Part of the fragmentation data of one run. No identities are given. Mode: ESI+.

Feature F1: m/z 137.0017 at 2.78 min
125.010, 11; 118.996, 7; 118.949, 6; 116.005, 11; 108.010, 7; 105.005, 9; 104.015, 83; 102.955, 4; 97.005, 14; 95.999, 70; 95.009, 100; 91.971, 5; 90.000, 5; 88.001, 15; 87.929, 6; 86.993, 93; 86.004, 43; 78.990, 6; 77.988, 34; 76.998, 13

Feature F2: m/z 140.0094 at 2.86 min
127.973, 28; 125.970, 26; 124.965, 66; 122.984, 10; 118.998, 81; 110.011, 39; 109.977, 25; 99.005, 100; 97.025, 45; 97.007, 100; 95.999, 18; 93.983, 11; 89.895, 36; 87.997, 15; 80.991, 31; 78.998, 65

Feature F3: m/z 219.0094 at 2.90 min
219.007, 10; 201.001, 4; 170.997, 6; 164.969, 4; 159.007, 100; 158.962, 13; 155.022, 5; 153.927, 4; 145.979, 10; 144.990, 4; 144.968, 4; 143.982, 66; 143.929, 7; 141.990, 12; 140.996, 23; 134.945, 9; 125.972, 9; 107.962, 7; 99.005, 11; 82.050, 5

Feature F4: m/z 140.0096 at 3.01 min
137.949, 12; 133.992, 18; 125.976, 9; 125.949, 15; 125.002, 22; 124.967, 28; 120.996, 9; 109.007, 12; 108.971, 9; 106.950, 14; 101.991, 12; 99.003, 100; 97.008, 99; 96.978, 21; 94.975, 18; 90.969, 10; 88.995, 39; 80.989, 21; 78.994, 30; 78.959, 10

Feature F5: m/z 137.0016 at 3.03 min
125.009, 5; 116.005, 15; 108.011, 7; 104.015, 45; 102.951, 6; 99.006, 6; 96.996, 8; 95.999, 68; 95.009, 100; 87.996, 7; 86.993, 76; 86.003, 33; 77.987, 26; 76.996, 15

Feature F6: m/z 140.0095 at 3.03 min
127.968, 14; 124.965, 46; 117.011, 13; 116.024, 18; 111.008, 20; 110.005, 19; 108.969, 24; 108.010, 10; 106.953, 20; 99.990, 20; 99.004, 100; 97.010, 40; 89.987, 16; 88.992, 16; 84.988, 14; 80.022, 10; 78.996, 44

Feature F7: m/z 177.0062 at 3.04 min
147.005, 9; 146.005, 4; 126.009, 7; 125.010, 15; 118.001, 6; 117.003, 19; 116.005, 21; 108.997, 8; 105.012, 14; 104.015, 45; 97.001, 9; 96.006, 25; 95.009, 100; 88.000, 6; 86.995, 14; 86.003, 32; 76.998, 6

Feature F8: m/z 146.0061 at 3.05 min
136.937, 6; 136.916, 17; 135.920, 13; 134.920, 34; 127.929, 10; 125.967, 12; 117.982, 8; 116.913, 11; 115.053, 5; 107.978, 7; 104.014, 100; 100.939, 9; 98.962, 5; 95.999, 73; 95.010, 96; 90.948, 19; 90.935, 15; 90.001, 16; 88.918, 25; 87.907, 10; 86.992, 73; 86.002, 26; 79.067, 8; 77.986, 27

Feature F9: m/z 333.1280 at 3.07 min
331.119, 10; 303.125, 25; 294.116, 10; 291.093, 13; 289.129, 15; 273.128, 20; 264.120, 100; 255.116, 25; 234.097, 14; 233.120, 14; 229.054, 10; 224.097, 12; 211.104, 16; 210.085, 12; 208.097, 13; 205.034, 10; 199.086, 10; 194.926, 11; 189.090, 14; 188.078, 21; 187.025, 11; 183.034, 18; 181.067, 17; 180.081, 25; 173.014, 13; 167.094, 10; 165.073, 13; 155.060, 10; 155.039, 10; 153.095, 12; 153.073, 11; 152.991, 29; 145.102, 22; 143.091, 19; 119.084, 20; 93.066, 14

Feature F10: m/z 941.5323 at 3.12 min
527.252, 8; 473.280, 11; 472.281, 30; 471.276, 100; 454.151, 5; 435.255, 12; 417.241, 8; 342.216, 5; 341.217, 9; 313.212, 8; 299.165, 32; 283.176, 13; 281.155, 68; 280.177, 6; 278.018, 6; 265.155, 5; 263.141, 7; 263.120, 7; 241.131, 6; 209.139, 5; 205.100, 6; 197.135, 5; 197.098, 6; 187.079, 8; 175.110, 6; 169.103, 7; 163.155, 6; 163.110, 5; 154.987, 5; 147.119, 8; 145.103, 9; 143.087, 6; 133.103, 10; 121.102, 6; 109.068, 5; 95.048, 21

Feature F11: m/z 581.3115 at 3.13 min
504.305, 21; 503.305, 100; 485.289, 11; 467.282, 15; 441.269, 8; 435.255, 9; 332.194, 15; 331.191, 88; 315.197, 11; 313.181, 51; 295.170, 13; 281.155, 12; 265.160, 7; 253.159, 7; 239.144, 16; 237.125, 9; 235.146, 9; 229.160, 12; 227.144, 12; 211.147, 9; 209.135, 11; 197.130, 12; 195.117, 10; 183.118, 15; 175.113, 7; 161.096, 8; 159.120, 10; 157.102, 11; 147.117, 10; 145.104, 13; 143.085, 11; 119.087, 7; 107.085, 9; 105.070, 7; 95.086, 7; 95.049, 22

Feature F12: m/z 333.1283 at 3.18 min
303.126, 47; 294.122, 100; 289.112, 20; 289.076, 24; 273.126, 91; 264.117, 42; 249.116, 23; 219.118, 20; 210.115, 21; 210.055, 21; 205.037, 31; 201.045, 19; 197.051, 32; 193.035, 20; 192.033, 20; 187.071, 31; 187.032, 33; 186.100, 19; 185.135, 39; 181.057, 29; 179.078, 24; 173.096, 23; 171.082, 34; 169.100, 21; 152.989, 51; 131.087, 29; 128.062, 28; 126.060, 20; 120.982, 19; 107.086, 24; 107.047, 19; 105.070, 51; 101.946, 27; 91.053, 27; 81.070, 23; 79.020, 88

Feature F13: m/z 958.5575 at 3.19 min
725.388, 9; 490.255, 18; 489.308, 11; 488.299, 26; 472.282, 13; 471.275, 100; 454.269, 14; 453.267, 69; 436.261, 12; 435.259, 31; 418.247, 13; 417.243, 35; 400.235, 7; 399.231, 20; 389.252, 10; 371.237, 7; 307.172, 14; 300.171, 6; 299.166, 34; 289.159, 8; 282.158, 7; 281.154, 41; 279.138, 6; 265.159, 7; 263.144, 25; 237.132, 9; 235.149, 6; 225.127, 6; 213.133, 7; 197.097, 7; 187.076, 6; 177.124, 7; 175.110, 9; 147.119, 8; 137.096, 6; 125.059, 6

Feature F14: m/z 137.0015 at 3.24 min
125.011, 6; 116.005, 12; 104.014, 53; 97.005, 6; 95.998, 75; 95.009, 100; 87.929, 4; 86.992, 46; 86.004, 16; 77.988, 32; 76.998, 5

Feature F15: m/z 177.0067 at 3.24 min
147.008, 5; 146.007, 5; 126.007, 6; 125.011, 10; 118.001, 6; 117.004, 14; 116.006, 25; 108.997, 6; 107.997, 6; 105.012, 16; 104.014, 50; 97.005, 11; 96.006, 26; 95.009, 100; 86.994, 10; 86.003, 25; 77.991, 5

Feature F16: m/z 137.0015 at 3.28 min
125.012, 5; 116.005, 11; 108.011, 5; 104.015, 47; 99.007, 4; 97.003, 11; 95.999, 68; 95.009, 100; 86.992, 79; 86.004, 24; 77.989, 20; 76.996, 10

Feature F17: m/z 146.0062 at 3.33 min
136.919, 5; 134.920, 21; 129.966, 4; 128.955, 7; 124.986, 10; 124.933, 5; 118.971, 4; 116.996, 5; 113.987, 6; 108.957, 12; 107.950, 4; 106.978, 10; 105.012, 6; 104.012, 26; 103.991, 6; 102.956, 11; 97.000, 4; 95.998, 18; 95.008, 100; 94.979, 5; 90.947, 17; 89.970, 5; 86.997, 12; 86.004, 22; 77.986, 9; 76.996, 4; 74.982, 4; 72.936, 9; 71.929, 8; 69.978, 6

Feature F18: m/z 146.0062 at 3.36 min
139.936, 6; 136.920, 29; 135.916, 7; 134.962, 7; 134.916, 14; 125.963, 8; 124.932, 8; 121.943, 7; 118.917, 13; 116.909, 8; 116.005, 43; 109.951, 10; 108.949, 6; 108.919, 5; 107.002, 10; 106.962, 6; 106.927, 12; 105.918, 5; 104.015, 100; 100.940, 8; 96.017, 10; 95.997, 65; 95.008, 80; 91.984, 18; 90.947, 28; 89.940, 22; 87.992, 16; 86.991, 53; 86.005, 40; 79.020, 10; 78.990, 20; 76.996, 11; 72.936, 56; 71.927, 5; 71.006, 11; 70.956, 5

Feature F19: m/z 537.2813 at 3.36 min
519.280, 11; 428.715, 5; 371.223, 9; 358.237, 4; 329.210, 12; 313.181, 5; 312.197, 11; 311.198, 74; 310.188, 9; 309.193, 6; 294.189, 4; 293.191, 20; 291.181, 4; 281.194, 7; 269.190, 11; 267.177, 4; 251.178, 7; 199.113, 4; 197.094, 5; 195.115, 7; 193.100, 5; 185.097, 9; 181.102, 8; 173.096, 8; 169.099, 7; 161.098, 4; 157.100, 13; 155.087, 5; 145.101, 9; 144.090, 5; 133.101, 6; 132.054, 9; 131.049, 100; 107.086, 4; 103.054, 16

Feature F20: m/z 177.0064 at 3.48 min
147.004, 6; 146.011, 4; 126.008, 6; 125.011, 18; 118.001, 16; 117.003, 16; 116.005, 17; 108.994, 8; 107.994, 5; 107.001, 7; 105.015, 14; 104.014, 54; 97.003, 17; 96.006, 21; 95.009, 100; 87.996, 8; 86.993, 17; 86.003, 25; 77.988, 5; 76.997, 6

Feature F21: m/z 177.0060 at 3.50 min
147.005, 10; 146.008, 4; 126.013, 5; 125.011, 11; 118.001, 11; 117.004, 15; 116.006, 27; 105.012, 12; 104.014, 52; 97.001, 6; 96.006, 29; 95.009, 100; 87.999, 8; 86.995, 13; 86.003, 38; 77.988, 5; 76.999, 9

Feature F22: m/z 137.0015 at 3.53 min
128.950, 4; 126.958, 4; 125.011, 10; 121.979, 6; 120.960, 4; 119.916, 7; 118.948, 10; 116.006, 5; 108.995, 7; 108.010, 11; 107.991, 17; 104.014, 38; 99.008, 10; 97.004, 19; 95.998, 43; 95.008, 100; 89.126, 4; 87.990, 4; 87.928, 4; 86.994, 78; 86.005, 23; 79.024, 9; 78.985, 6; 77.987, 53; 76.997, 7

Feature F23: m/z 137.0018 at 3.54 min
129.010, 6; 126.011, 4; 125.008, 12; 121.938, 5; 120.963, 6; 118.000, 8; 116.004, 38; 106.999, 6; 105.004, 8; 104.013, 53; 103.978, 7; 96.942, 4; 95.997, 45; 95.008, 100; 93.029, 7; 87.999, 9; 87.928, 10; 86.992, 72; 86.003, 51; 80.898, 6; 79.009, 8; 77.986, 22; 74.012, 8

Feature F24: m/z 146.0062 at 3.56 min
138.974, 5; 137.954, 6; 136.912, 5; 134.922, 5; 126.966, 8; 116.980, 10; 116.004, 13; 113.022, 5; 108.958, 10; 108.920, 4; 108.012, 4; 106.922, 4; 105.008, 8; 104.015, 30; 95.997, 20; 95.010, 100; 94.989, 4; 90.944, 12; 90.050, 6; 88.906, 5; 86.992, 74; 86.003, 64; 84.017, 5; 81.996, 6; 78.991, 6; 76.998, 10; 72.937, 14; 71.926, 4

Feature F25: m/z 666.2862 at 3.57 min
666.296, 100; 653.209, 15; 636.219, 16; 635.237, 36; 592.280, 13; 591.235, 10; 565.183, 14; 505.171, 16; 491.148, 13; 455.166, 11; 384.151, 11; 372.213, 9; 371.214, 77; 369.185, 11; 353.200, 63; 321.054, 16; 311.106, 19; 309.180, 14; 305.067, 10; 277.098, 14; 259.088, 11; 237.073, 38; 237.026, 37; 201.010, 24; 197.133, 10; 190.050, 23; 163.075, 10; 163.028, 16; 145.090, 11; 143.085, 11; 135.046, 10; 131.050, 42; 127.072, 11; 113.061, 13; 98.977, 10; 81.011, 18

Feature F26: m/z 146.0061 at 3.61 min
136.922, 6; 135.921, 7; 134.917, 7; 116.972, 10; 116.006, 15; 108.955, 5; 104.016, 39; 102.941, 8; 99.019, 10; 95.993, 7; 95.010, 100; 90.948, 5; 90.907, 7; 86.992, 45; 86.004, 49; 77.988, 12; 74.951, 4; 71.929, 16; 69.979, 12

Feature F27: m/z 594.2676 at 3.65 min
594.276, 100; 579.268, 14; 578.755, 11; 578.254, 26; 556.747, 11; 556.251, 15; 533.171, 13; 530.239, 17; 523.172, 35; 512.774, 12; 475.177, 14; 323.065, 26; 321.047, 19; 295.209, 15; 255.041, 19; 253.190, 13; 241.040, 18; 238.971, 11; 237.070, 48; 237.026, 27; 229.071, 17; 211.154, 13; 201.046, 19; 201.009, 15; 187.026, 12; 187.002, 12; 180.109, 12; 161.134, 15; 152.024, 12; 151.114, 12; 151.079, 16; 146.999, 12; 145.103, 18; 131.049, 19; 107.085, 15; 83.053, 12

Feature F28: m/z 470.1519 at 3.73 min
466.185, 19; 465.180, 44; 461.193, 31; 461.155, 21; 447.176, 26; 429.131, 40; 410.686, 21; 403.157, 21; 392.175, 59; 371.655, 23; 360.116, 18; 355.185, 18; 343.053, 18; 295.111, 18; 287.072, 18; 267.092, 27; 257.033, 22; 245.092, 19; 241.033, 18; 224.094, 24; 221.017, 28; 218.131, 28; 217.124, 35; 202.104, 37; 202.078, 18; 179.071, 60; 173.032, 20; 167.005, 27; 165.088, 35; 165.055, 39; 162.068, 77; 152.992, 27; 152.080, 22; 151.075, 100; 137.061, 45; 109.064, 29

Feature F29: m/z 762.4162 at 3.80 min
489.282, 7; 397.179, 7; 391.259, 9; 388.192, 7; 374.210, 16; 373.203, 92; 371.209, 7; 356.195, 9; 355.238, 7; 355.196, 33; 347.081, 6; 312.140, 7; 291.030, 8; 236.142, 8; 235.132, 88; 235.045, 9; 218.129, 8; 217.122, 88; 211.037, 6; 205.122, 6; 204.104, 7; 202.095, 16; 195.082, 11; 186.105, 17; 180.112, 11; 179.107, 56; 168.074, 16; 167.068, 80; 165.091, 43; 165.057, 28; 163.076, 12; 160.098, 8; 152.074, 17; 151.074, 100; 139.076, 45; 136.051, 7

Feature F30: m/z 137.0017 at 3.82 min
116.000, 11; 107.988, 5; 106.999, 6; 104.016, 56; 97.002, 15; 95.999, 100; 95.009, 96; 90.924, 4; 86.991, 56; 86.041, 7; 86.002, 39; 78.993, 5; 77.986, 66

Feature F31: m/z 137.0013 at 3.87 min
104.014, 32; 103.998, 7; 95.998, 68; 95.009, 100; 94.980, 4; 87.997, 9; 86.994, 60; 86.003, 18; 85.986, 4; 80.013, 9; 77.988, 15

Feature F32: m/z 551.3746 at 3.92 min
455.353, 11; 438.348, 6; 437.344, 24; 427.359, 10; 425.347, 7; 409.348, 13; 391.335, 5; 247.169, 10; 223.174, 6; 207.173, 12; 203.181, 25; 201.163, 6; 189.164, 22; 177.160, 9; 173.134, 6; 163.150, 11; 161.134, 7; 149.133, 18; 147.116, 9; 145.102, 10; 135.116, 7; 133.100, 9; 123.117, 4; 119.088, 10; 109.101, 7; 107.084, 7; 105.071, 7; 95.086, 8; 81.015, 5; 79.021, 100

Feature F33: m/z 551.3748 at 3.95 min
455.356, 6; 437.344, 14; 427.355, 6; 410.351, 5; 409.352, 7; 391.337, 5; 247.171, 6; 215.177, 5; 207.174, 15; 203.182, 10; 201.167, 7; 189.165, 18; 187.144, 6; 175.153, 4; 163.151, 4; 162.138, 4; 161.133, 7; 159.117, 8; 149.134, 5; 147.117, 5; 135.116, 7; 133.102, 5; 123.117, 8; 121.103, 5; 119.085, 8; 109.100, 7; 107.087, 6; 79.020, 100

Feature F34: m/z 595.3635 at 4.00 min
505.281, 12; 472.360, 25; 471.349, 100; 471.310, 30; 458.337, 14; 457.331, 75; 453.344, 15; 425.344, 27; 411.327, 45; 393.320, 15; 346.291, 14; 253.187, 14; 251.131, 17; 249.182, 14; 243.176, 12; 237.182, 27; 223.173, 46; 213.169, 19; 203.178, 20; 201.165, 80; 191.182, 14; 190.166, 12; 189.165, 94; 187.149, 54; 185.099, 21; 177.164, 25; 163.148, 30; 155.115, 18; 147.121, 29; 135.118, 30; 128.165, 13; 125.044, 14; 124.036, 21; 121.101, 26; 107.084, 24; 81.074, 12

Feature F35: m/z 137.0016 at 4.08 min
125.012, 17; 104.013, 13; 100.979, 20; 97.001, 29; 95.999, 100; 95.972, 17; 95.095, 5; 95.050, 21; 95.009, 77; 94.988, 14; 87.997, 12; 87.928, 7; 87.032, 5; 86.991, 67; 86.001, 16; 85.974, 18; 85.925, 22; 76.996, 13; 74.012, 15

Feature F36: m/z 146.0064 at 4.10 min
139.945, 7; 138.976, 10; 134.919, 4; 128.053, 6; 122.915, 6; 118.994, 5; 116.999, 12; 108.958, 4; 104.982, 8; 104.015, 32; 102.948, 6; 96.005, 16; 95.008, 100; 87.924, 6; 86.990, 9; 86.000, 26

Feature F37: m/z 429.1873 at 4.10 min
413.288, 5; 372.201, 7; 369.178, 7; 330.135, 8; 329.136, 70; 321.129, 5; 285.150, 13; 275.170, 5; 269.084, 6; 247.094, 100; 233.123, 6; 208.103, 14; 207.101, 77; 206.096, 6; 205.088, 48; 203.151, 6; 203.112, 6; 191.106, 13; 177.088, 6; 161.060, 6; 153.840, 7; 147.163, 6; 147.082, 50; 143.083, 11; 137.060, 58; 135.120, 7; 132.062, 5; 129.067, 6; 127.116, 8; 125.096, 5; 124.032, 5; 123.044, 9; 119.086, 36; 83.048, 86; 83.016, 5; 81.071, 12

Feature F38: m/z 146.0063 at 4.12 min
116.984, 32; 116.005, 27; 108.958, 16; 104.015, 100; 100.944, 15; 95.999, 68; 95.984, 17; 95.011, 26; 87.997, 35; 86.004, 51; 77.988, 55

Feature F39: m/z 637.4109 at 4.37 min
514.401, 45; 513.397, 100; 495.393, 12; 468.404, 10; 467.390, 44; 457.329, 57; 440.333, 14; 439.324, 32; 421.313, 14; 411.331, 52; 393.318, 30; 279.238, 12; 247.173, 17; 223.166, 11; 221.158, 12; 219.174, 23; 215.179, 14; 209.152, 12; 205.162, 10; 203.179, 20; 201.161, 16; 191.182, 16; 191.144, 10; 189.165, 50; 187.149, 64; 173.132, 10; 163.149, 17; 149.131, 21; 137.130, 12; 133.102, 14; 123.118, 10; 121.101, 37; 119.084, 30; 107.085, 14; 95.088, 13; 83.086, 13

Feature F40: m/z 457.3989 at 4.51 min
457.401, 48; 345.279, 6; 241.236, 15; 240.232, 100; 240.200, 12; 183.173, 6; 128.071, 9

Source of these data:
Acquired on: Maxis II HD Bruker q-TOF
Run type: standard
Dataset: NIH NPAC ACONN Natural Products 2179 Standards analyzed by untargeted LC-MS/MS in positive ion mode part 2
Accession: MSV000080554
